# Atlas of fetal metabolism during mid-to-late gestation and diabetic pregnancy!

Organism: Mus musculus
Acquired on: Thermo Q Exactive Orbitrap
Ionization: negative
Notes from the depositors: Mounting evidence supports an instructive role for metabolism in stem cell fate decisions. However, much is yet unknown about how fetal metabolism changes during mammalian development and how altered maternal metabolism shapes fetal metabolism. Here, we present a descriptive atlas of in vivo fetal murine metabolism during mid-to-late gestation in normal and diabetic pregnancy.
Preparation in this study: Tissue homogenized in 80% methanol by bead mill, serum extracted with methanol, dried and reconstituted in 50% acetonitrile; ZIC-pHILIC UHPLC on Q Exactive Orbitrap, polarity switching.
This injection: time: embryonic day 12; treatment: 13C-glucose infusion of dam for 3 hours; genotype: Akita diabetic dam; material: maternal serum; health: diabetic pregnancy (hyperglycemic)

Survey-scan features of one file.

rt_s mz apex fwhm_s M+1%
246 433.071 6.1e4 28 -
246 218.995 5.0e4 25 -
246 96.007 4.2e4 103 -
246 256.918 3.5e4 16 -
246 315.085 2.9e4 22 -
250 327.022 3.0e5 22 -
250 243.061 1.8e5 38 -
250 84.950 1.8e5 19 -
250 329.019 9.6e4 19 -
250 313.139 9.0e4 32 -
250 425.118 8.7e4 29 -
250 330.118 8.0e4 35 -
250 329.038 6.7e4 22 -
250 392.136 4.9e4 29 -
250 232.021 4.5e4 12 -
250 312.071 4.3e4 38 -
250 170.042 4.2e4 19 -
250 265.043 4.1e4 19 -
250 185.514 3.5e4 45 -
250 224.081 3.5e4 154 -
250 164.034 2.9e4 32 -
250 180.985 2.8e4 19 -
250 198.034 2.8e4 25 -
250 165.067 2.3e4 16 -
253 92.010 3.8e5 16 -
253 279.067 8.7e4 25 -
253 215.127 7.5e4 61 -
253 247.092 6.7e4 44 -
253 412.101 5.4e4 25 -
253 298.159 4.9e4 29 -
253 166.076 4.2e4 83 -
253 225.112 3.6e4 74 -
253 299.123 3.2e4 25 -
253 181.077 2.8e4 25 -
256 89.019 3.9e5 26 11
256 245.076 3.8e5 35 -
256 89.017 3.1e5 19 14
256 71.012 2.4e5 61 -
256 193.060 1.6e5 22 -
256 199.036 1.5e5 45 -
